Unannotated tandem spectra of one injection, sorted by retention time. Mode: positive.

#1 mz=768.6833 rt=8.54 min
88.113 (132), 184.071 (231), 282.278 (325), 310.312 (104), 341.301 (21), 361.266 (60), 369.351 (60), 389.305 (247), 579.526 (83), 579.542 (136), 627.532 (444), 686.448 (41), 709.509 (50), 750.558 (26), 751.540 (43), 751.578 (86), 768.677 (999)

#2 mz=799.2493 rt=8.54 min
59.063 (60), 149.023 (22), 184.074 (110), 337.267 (24), 391.283 (74), 391.317 (10), 392.286 (88), 413.294 (6), 463.373 (13), 659.619 (8), 670.610 (34), 739.397 (22), 799.250 (999)

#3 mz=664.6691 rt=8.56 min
59.063 (87), 278.283 (22), 279.290 (34), 280.290 (11), 383.145 (9), 439.207 (16), 440.204 (26), 495.266 (40), 496.270 (104), 551.327 (30), 552.334 (112), 606.625 (10), 607.394 (19), 608.398 (139), 628.644 (20), 629.538 (22), 646.643 (195), 647.556 (10), 647.666 (17), 664.671 (999)

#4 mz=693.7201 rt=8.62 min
88.113 (224), 301.141 (227), 302.145 (316), 303.148 (133), 338.274 (57), 394.329 (41), 413.265 (448), 414.271 (999), 415.275 (872), 579.533 (393), 606.629 (110), 658.589 (229), 658.620 (103), 675.640 (47), 675.658 (45), 676.556 (98), 676.610 (83), 693.719 (815)

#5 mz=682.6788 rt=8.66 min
59.063 (57), 369.349 (58), 440.211 (74), 496.275 (82), 497.270 (62), 552.332 (83), 553.336 (184), 608.398 (44), 609.397 (221), 609.423 (40), 619.636 (65), 637.630 (42), 647.601 (42), 665.460 (999), 682.683 (908)

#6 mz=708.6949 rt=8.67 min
59.062 (61), 88.113 (28), 318.141 (20), 369.349 (19), 410.346 (12), 429.242 (16), 430.237 (25), 495.254 (8), 593.507 (8), 603.531 (8), 621.600 (6), 632.642 (11), 644.622 (6), 650.642 (6), 655.669 (11), 659.616 (15), 663.448 (9), 667.241 (20), 673.545 (11), 673.606 (11), 690.675 (11), 691.489 (7), 691.614 (11), 691.664 (7), 706.442 (7), 708.697 (999)

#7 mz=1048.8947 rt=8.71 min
413.264 (106), 658.610 (999), 1048.885 (616)

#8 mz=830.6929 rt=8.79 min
184.073 (111), 571.465 (5), 647.493 (15), 689.642 (11), 770.597 (34), 771.470 (10), 830.701 (999)

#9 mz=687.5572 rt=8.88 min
149.023 (112), 150.028 (18), 167.034 (34), 205.087 (16), 279.161 (100), 280.158 (55), 391.285 (165), 392.288 (254), 409.322 (33), 431.317 (10), 687.562 (999)

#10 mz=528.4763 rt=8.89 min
83.093 (16), 100.114 (95), 165.089 (312), 227.128 (13), 429.380 (81), 528.481 (999)

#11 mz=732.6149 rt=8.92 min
184.072 (235), 459.346 (186), 461.369 (82), 487.390 (72), 549.489 (999), 672.626 (458), 673.629 (204), 674.635 (101), 714.701 (41), 715.610 (44)

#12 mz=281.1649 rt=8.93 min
121.028 (50), 149.023 (453), 150.026 (881), 151.028 (999), 206.089 (57), 207.091 (162), 281.164 (194)

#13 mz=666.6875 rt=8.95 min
264.275 (43), 278.288 (110), 279.286 (118), 280.293 (127), 369.353 (141), 497.276 (52), 610.411 (98), 630.627 (98), 631.578 (42), 648.552 (51), 648.655 (999), 648.705 (76), 649.602 (114)

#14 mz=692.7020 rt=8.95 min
59.062 (90), 301.142 (98), 302.144 (54), 339.290 (13), 393.330 (23), 413.267 (189), 414.269 (313), 634.659 (17), 657.565 (21), 657.611 (14), 692.705 (999)

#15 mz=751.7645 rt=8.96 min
88.113 (515), 102.130 (66), 632.642 (51), 646.652 (77), 709.402 (49), 710.388 (870), 711.381 (239), 751.772 (999)

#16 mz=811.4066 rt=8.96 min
184.073 (134), 709.380 (439), 752.558 (24), 811.406 (999)

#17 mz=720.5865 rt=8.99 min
147.118 (28), 184.071 (57), 257.229 (18), 259.236 (26), 317.207 (38), 335.215 (39), 337.272 (75), 339.288 (21), 367.336 (35), 369.353 (450), 421.377 (19), 423.355 (63), 442.303 (19), 447.340 (29), 447.369 (19), 537.483 (21), 575.487 (37), 575.515 (54), 579.528 (191), 579.565 (91), 634.672 (23), 652.652 (26), 685.605 (88), 685.622 (29), 703.545 (42), 703.608 (108), 703.662 (18), 720.590 (999)

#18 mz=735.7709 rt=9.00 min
59.063 (72), 88.117 (90), 102.126 (227), 184.072 (99), 435.342 (80), 435.360 (64), 436.349 (202), 437.363 (145), 438.368 (207), 440.379 (108), 461.367 (86), 462.364 (222), 463.382 (62), 464.379 (226), 466.379 (66), 490.406 (85), 520.434 (91), 522.474 (70), 547.459 (76), 547.479 (95), 548.475 (416), 575.492 (171), 576.504 (675), 634.648 (456), 675.648 (89), 718.600 (156), 733.341 (83), 735.768 (999)

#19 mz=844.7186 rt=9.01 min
184.073 (96), 514.358 (16), 531.464 (12), 573.488 (11), 674.643 (13), 686.658 (15), 784.531 (21), 784.600 (123), 786.602 (246), 827.707 (25), 844.713 (999)

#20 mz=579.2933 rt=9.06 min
301.141 (999), 579.290 (192)

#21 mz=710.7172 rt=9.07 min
59.062 (62), 88.113 (70), 411.344 (115), 437.364 (86), 439.378 (241), 465.395 (268), 467.414 (98), 493.425 (446), 521.453 (244), 549.480 (58), 623.649 (21), 675.558 (21), 710.714 (999)

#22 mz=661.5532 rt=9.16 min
278.286 (19), 293.212 (142), 301.138 (99), 369.351 (455), 383.142 (18), 429.376 (21), 626.596 (75), 643.646 (100), 661.546 (999)

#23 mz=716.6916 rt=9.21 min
59.063 (185), 714.409 (9), 716.693 (999)

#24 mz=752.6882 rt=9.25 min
59.063 (21), 88.074 (15), 88.112 (141), 89.118 (22), 352.220 (12), 361.286 (12), 369.338 (39), 392.292 (48), 577.517 (15), 711.343 (17), 711.387 (43), 734.696 (12), 734.754 (52), 735.605 (17), 735.781 (17), 750.266 (17), 750.280 (29), 752.685 (999)

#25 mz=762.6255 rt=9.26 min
184.072 (65), 463.379 (166), 465.394 (392), 489.395 (68), 491.408 (329), 517.434 (49), 519.440 (88), 545.458 (120), 547.474 (127), 573.486 (279), 575.500 (88), 579.524 (52), 601.521 (162), 680.623 (999), 702.605 (47), 745.633 (91)

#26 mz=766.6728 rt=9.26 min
88.113 (208), 102.128 (37), 184.076 (44), 578.515 (25), 581.542 (51), 661.651 (49), 679.679 (33), 681.624 (614), 704.609 (45), 749.688 (46), 766.676 (999)

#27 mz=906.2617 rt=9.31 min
207.033 (9), 221.084 (30), 266.998 (7), 281.051 (34), 295.104 (11), 341.017 (40), 355.069 (109), 415.036 (9), 429.089 (150), 503.110 (15), 651.153 (7), 889.236 (14), 906.263 (999)

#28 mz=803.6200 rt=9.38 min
413.266 (553), 785.745 (37), 803.626 (999)

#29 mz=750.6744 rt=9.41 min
88.113 (161), 451.376 (19), 453.388 (12), 477.392 (50), 479.406 (37), 491.404 (9), 493.430 (25), 494.497 (9), 505.423 (16), 507.447 (17), 521.464 (16), 522.526 (14), 533.465 (8), 535.473 (19), 549.487 (131), 561.485 (13), 563.500 (15), 575.504 (25), 577.511 (13), 625.981 (8), 732.718 (9), 748.276 (9), 750.669 (999)

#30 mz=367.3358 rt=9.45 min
88.113 (999), 89.116 (348), 322.308 (51), 367.338 (276)

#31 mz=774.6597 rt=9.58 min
161.133 (28), 501.392 (234), 551.504 (484), 774.663 (999)

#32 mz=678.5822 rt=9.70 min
369.349 (999), 580.520 (44), 580.548 (72), 661.456 (81), 661.555 (232), 661.690 (122), 678.578 (129)

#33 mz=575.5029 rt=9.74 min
57.073 (6), 95.085 (9), 149.022 (114), 150.026 (45), 205.088 (59), 206.087 (26), 206.102 (12), 263.239 (6), 279.159 (125), 280.163 (102), 297.181 (7), 573.650 (7), 575.502 (999)

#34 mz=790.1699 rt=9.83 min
184.071 (122), 205.163 (121), 490.514 (42), 492.522 (55), 495.447 (42), 517.421 (278), 517.444 (153), 523.482 (193), 545.452 (66), 549.501 (130), 551.499 (999), 577.498 (105), 577.523 (95), 577.559 (45), 579.514 (45), 605.546 (105), 605.574 (77), 754.735 (137), 772.534 (87)

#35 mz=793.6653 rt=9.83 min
263.236 (41), 493.425 (247), 494.430 (408), 495.441 (558), 496.445 (827), 519.442 (560), 520.445 (999), 521.456 (315), 522.460 (579), 524.478 (46), 547.472 (315), 548.477 (652), 549.489 (134), 550.492 (348), 575.506 (364), 576.508 (941), 577.519 (104), 578.523 (293), 604.538 (109), 776.685 (97), 791.176 (44)

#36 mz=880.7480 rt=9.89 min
149.132 (68), 197.081 (947), 203.179 (43), 237.112 (90), 251.128 (47), 263.129 (59), 535.476 (123), 798.671 (49), 845.684 (104), 862.802 (91), 863.693 (999)

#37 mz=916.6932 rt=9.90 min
88.113 (133), 116.142 (21), 355.073 (20), 371.098 (27), 372.105 (28), 429.087 (27), 430.096 (22), 579.536 (18), 600.519 (25), 601.516 (89), 602.524 (222), 603.529 (346), 604.535 (312), 605.541 (375), 615.505 (23), 616.494 (44), 617.388 (27), 617.500 (54), 629.528 (21), 643.561 (23), 821.475 (19), 850.684 (43), 881.610 (25), 881.720 (28), 899.697 (27), 899.759 (232), 913.881 (32), 916.690 (999)

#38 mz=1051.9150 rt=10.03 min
184.073 (77), 637.480 (9), 773.665 (110), 1033.925 (213), 1051.917 (999)

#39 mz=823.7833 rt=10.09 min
521.456 (67), 522.462 (242), 523.465 (450), 524.472 (593), 525.479 (575), 526.481 (443), 547.474 (106), 548.477 (481), 549.479 (959), 550.484 (999), 551.495 (537), 552.498 (435), 575.505 (53), 576.508 (314), 577.513 (655), 578.516 (674), 579.524 (166), 580.526 (159), 605.542 (58), 606.546 (61), 806.725 (91)

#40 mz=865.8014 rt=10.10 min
88.112 (177), 549.490 (400), 550.488 (967), 551.504 (493), 552.507 (999), 577.521 (183), 578.525 (540), 579.522 (41), 580.538 (168), 591.498 (74), 592.509 (59), 848.746 (190)

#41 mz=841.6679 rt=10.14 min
236.230 (13), 237.239 (6), 262.256 (29), 263.262 (9), 264.269 (26), 265.273 (24), 364.350 (7), 552.500 (10), 558.570 (34), 559.564 (42), 584.551 (12), 585.569 (39), 587.585 (23), 838.981 (8), 839.122 (6), 841.676 (999)

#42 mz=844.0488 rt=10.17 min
233.189 (295), 265.265 (140), 545.456 (326), 545.496 (150), 547.478 (201), 547.507 (100), 549.486 (453), 551.517 (101), 571.471 (282), 573.494 (257), 575.499 (464), 577.516 (999), 589.506 (156), 601.530 (395)

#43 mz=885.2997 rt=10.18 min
264.268 (155), 265.272 (43), 287.237 (44), 563.501 (350), 564.504 (376), 575.506 (64), 576.509 (68), 580.829 (216), 581.835 (136), 585.486 (50), 586.487 (57), 586.591 (125), 587.504 (41), 587.601 (94), 589.520 (41), 590.526 (55), 600.503 (62), 611.502 (102), 612.502 (113), 612.886 (141), 613.892 (54), 625.519 (58), 626.524 (71), 866.830 (502), 867.838 (999), 868.748 (208), 885.291 (690)

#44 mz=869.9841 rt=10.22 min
88.114 (158), 89.116 (148), 233.187 (198), 265.279 (178), 266.273 (156), 319.225 (147), 523.462 (313), 549.476 (144), 549.497 (337), 552.507 (257), 553.510 (623), 571.457 (196), 573.494 (290), 575.495 (356), 577.520 (312), 580.540 (181), 587.579 (199), 588.588 (332), 589.608 (299), 591.539 (233), 597.495 (368), 599.491 (268), 599.511 (402), 603.521 (218), 603.548 (168), 613.468 (322), 782.558 (325), 853.717 (999)

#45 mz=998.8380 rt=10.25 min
88.112 (104), 311.236 (61), 313.264 (44), 623.498 (184), 625.510 (44), 649.528 (86), 651.534 (420), 653.549 (999), 677.579 (48), 697.517 (108), 699.523 (62), 699.547 (68), 725.536 (75), 725.562 (93), 893.856 (193), 903.718 (44), 911.860 (60), 981.790 (278)

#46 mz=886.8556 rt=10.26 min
575.503 (46), 577.519 (89), 587.504 (781), 589.518 (999), 591.535 (71), 599.504 (336), 601.519 (739), 603.530 (51), 606.619 (70), 613.519 (65), 615.535 (56), 851.746 (49), 868.847 (47), 869.760 (373)

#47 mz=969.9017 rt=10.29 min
88.112 (999), 89.115 (105), 577.519 (207), 578.522 (436), 827.694 (93), 853.727 (70), 952.731 (49), 952.804 (197)

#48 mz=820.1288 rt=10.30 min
519.794 (139), 520.531 (70), 520.576 (139), 521.443 (139), 521.460 (503), 522.457 (186), 523.475 (999), 547.449 (333), 547.480 (896), 549.468 (214), 549.491 (666), 549.524 (190), 551.519 (48), 563.496 (48), 575.492 (365), 575.523 (439), 577.512 (586), 802.800 (115), 802.830 (58), 802.870 (173)

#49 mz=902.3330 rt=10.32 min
288.241 (65), 289.243 (67), 340.294 (45), 577.514 (114), 578.525 (287), 579.526 (428), 580.527 (411), 581.531 (121), 596.864 (43), 597.869 (277), 600.499 (47), 601.514 (357), 602.521 (999), 603.522 (725), 604.535 (433), 605.542 (251), 613.888 (126), 626.523 (89), 627.528 (65), 628.529 (194), 629.537 (76), 884.772 (234), 885.776 (299), 902.328 (578)

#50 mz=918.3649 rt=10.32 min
88.113 (186), 612.884 (88), 613.892 (840), 614.893 (90), 918.354 (999)

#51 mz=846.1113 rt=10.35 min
184.077 (70), 264.270 (105), 265.266 (81), 265.283 (251), 547.441 (60), 547.479 (421), 549.478 (947), 549.507 (362), 551.487 (242), 551.531 (242), 573.482 (999), 573.501 (462), 575.494 (648), 575.532 (278), 577.505 (309), 600.492 (441), 601.520 (568), 603.532 (316), 758.523 (213), 758.586 (213)

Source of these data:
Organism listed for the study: Homo sapiens
Sample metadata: method: reversed-phase LC-MS QTOF positive mode; neuropathy: Neuropathy; clinical group: Diabetic
Dataset: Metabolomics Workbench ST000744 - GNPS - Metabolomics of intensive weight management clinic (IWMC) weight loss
